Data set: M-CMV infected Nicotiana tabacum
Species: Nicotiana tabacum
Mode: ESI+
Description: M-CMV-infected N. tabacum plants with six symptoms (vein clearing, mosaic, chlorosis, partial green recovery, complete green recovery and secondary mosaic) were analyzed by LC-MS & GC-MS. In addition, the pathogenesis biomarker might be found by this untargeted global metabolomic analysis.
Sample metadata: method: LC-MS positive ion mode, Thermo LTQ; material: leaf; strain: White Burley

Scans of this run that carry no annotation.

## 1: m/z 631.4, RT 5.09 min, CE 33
470.3  222
469.4  999
381.3  44

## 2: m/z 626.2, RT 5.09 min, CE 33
608.6  25
607.6  32
464.3  49
429.0  999
428.4  63
341.0  180
253.1  42
239.0  53

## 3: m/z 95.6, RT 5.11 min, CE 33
95.8  999
68.1  1

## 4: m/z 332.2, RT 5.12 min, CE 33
315.0  999
313.4  37
149.0  115

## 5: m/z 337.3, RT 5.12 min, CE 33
321.8  40
320.3  97
319.2  311
318.4  275
308.1  41
306.3  29
305.5  126
303.4  29
301.4  154
295.2  50
294.4  24
291.3  42
290.0  153
287.1  51
283.2  46
277.2  999
273.5  54
269.0  45
268.2  33
259.3  27
251.3  27
237.2  32
223.0  31
215.1  34
212.0  30
211.3  38
209.9  59
200.4  41

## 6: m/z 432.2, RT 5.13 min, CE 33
415.2  999

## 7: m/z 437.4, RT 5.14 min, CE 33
419.2  63
418.6  25
407.3  71
377.3  26
304.4  124
303.3  999

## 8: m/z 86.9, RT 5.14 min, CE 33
86.9  999
70.0  1
68.9  4

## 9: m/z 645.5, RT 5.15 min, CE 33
484.4  209
483.4  999
395.4  30
381.4  24

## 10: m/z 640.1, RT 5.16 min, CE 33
478.3  31
442.9  999
355.1  66
354.5  25
341.1  78
253.1  68
239.2  28

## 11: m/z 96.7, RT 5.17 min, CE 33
96.8  999
69.0  2
67.9  3

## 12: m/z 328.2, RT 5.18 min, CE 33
311.3  35
310.3  59
309.3  25
293.2  375
275.3  999
257.2  145
239.2  141
235.2  105
199.1  33
173.0  187
171.1  59
159.1  23
155.0  177
145.1  31
136.9  32
121.0  27
109.0  24

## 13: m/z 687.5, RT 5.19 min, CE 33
484.4  195
483.4  999
381.2  45

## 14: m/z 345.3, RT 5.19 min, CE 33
331.2  20
328.3  146
327.3  999
326.6  210
316.3  22
314.2  20
313.2  53
312.2  24
309.2  127
308.6  21
303.4  38
302.6  22
300.3  25
299.2  41
298.3  42
291.3  30
287.2  34
277.0  28
275.8  22
273.6  24
272.7  26
247.3  224
246.5  22
222.2  21
219.2  35
217.0  38
208.6  22

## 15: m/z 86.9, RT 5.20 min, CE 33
86.9  999
86.1  137

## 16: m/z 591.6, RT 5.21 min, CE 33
576.3  130
573.4  406
572.8  133
559.7  153
558.4  104
556.8  144
554.5  88
547.7  188
545.5  230
544.5  79
530.5  78
522.5  113
505.1  114
498.3  165
472.4  99
455.3  115
444.6  92
429.6  819
428.6  999
405.4  82
403.3  76
399.4  85
360.0  72
325.1  88
313.5  92
304.3  68
205.5  69
179.1  98

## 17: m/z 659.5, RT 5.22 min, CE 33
557.4  27
498.4  228
497.5  999
395.3  66

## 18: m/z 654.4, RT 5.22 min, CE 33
492.3  46
457.1  999
456.3  157
354.9  196
253.1  98

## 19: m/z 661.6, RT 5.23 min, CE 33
558.4  22
500.6  24
499.4  195
498.5  999
497.5  299
396.3  32

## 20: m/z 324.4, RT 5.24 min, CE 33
307.4  118
306.4  999
305.5  462
304.6  63
289.4  35
288.3  204
287.3  224
286.3  85
280.2  111
277.4  41
263.3  31
262.3  93
261.4  73
260.3  32
259.3  36
258.4  51
250.2  45
244.3  74
243.4  48
239.3  70
235.2  54
228.4  30
222.2  34
221.3  117
220.2  49
207.1  49
113.1  74
99.9  301

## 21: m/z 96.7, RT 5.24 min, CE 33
96.9  423
95.8  999

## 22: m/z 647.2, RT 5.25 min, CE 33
324.4  999
323.5  918
322.6  124
306.3  29
305.4  32

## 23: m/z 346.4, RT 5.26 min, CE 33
346.7  90
329.3  847
328.4  934
327.2  999
315.1  117
313.2  120
311.4  235
303.2  83
302.6  90
301.5  84
300.9  67
299.3  265
297.2  59
296.2  62
291.1  55
289.3  84
283.3  258
261.2  206
247.6  125
242.2  73
238.3  88
222.1  62
217.3  78
209.8  56
163.1  121
148.1  87
147.3  75
126.9  54

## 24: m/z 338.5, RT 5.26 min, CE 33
322.5  148
321.4  999
304.5  120
303.4  709
282.3  64
268.4  59
254.2  68
240.2  61
226.2  62
219.2  32
212.1  54
205.3  33
198.3  58
195.3  23
191.2  35
184.0  46
177.2  40
170.1  31
163.2  61
156.0  32
149.1  59
142.0  31
139.1  24
135.0  35
128.1  29
123.1  25
111.0  31
109.0  29

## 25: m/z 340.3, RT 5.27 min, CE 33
323.4  53
322.2  999
312.2  41
305.4  48
304.5  369
287.2  395
269.3  76
261.4  136
260.8  70
255.4  26
243.2  104
241.4  25
229.3  35
227.3  21
221.3  24
213.3  24
203.2  62
194.9  25
177.1  47
137.0  22

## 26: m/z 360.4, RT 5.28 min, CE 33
343.0  877
341.4  999
331.0  81
329.4  96
328.6  50
327.2  295
325.3  109
324.5  47
316.6  52
315.4  46
306.3  39
303.3  43
301.3  293
300.3  32
299.3  69
298.5  53
297.2  601
293.0  110
286.6  41
275.8  26
269.5  34
261.3  31
245.3  50
232.4  44
225.0  39
221.0  33
210.3  51
163.1  50

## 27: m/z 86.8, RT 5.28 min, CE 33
86.9  999
69.0  2
57.1  1
55.0  1

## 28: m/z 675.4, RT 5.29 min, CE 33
657.7  139
656.6  121
643.7  49
642.7  33
640.7  21
616.6  29
572.4  23
514.5  24
513.4  230
512.4  999
511.4  280
461.6  25
338.6  237
335.4  25

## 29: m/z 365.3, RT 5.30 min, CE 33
347.4  51
346.4  35
334.2  20
333.3  68
331.9  21
329.3  30
320.4  50
319.3  86
318.2  24
316.6  27
315.4  51
301.1  27
244.2  151
243.2  999

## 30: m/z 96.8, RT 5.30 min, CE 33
96.9  999
79.0  8
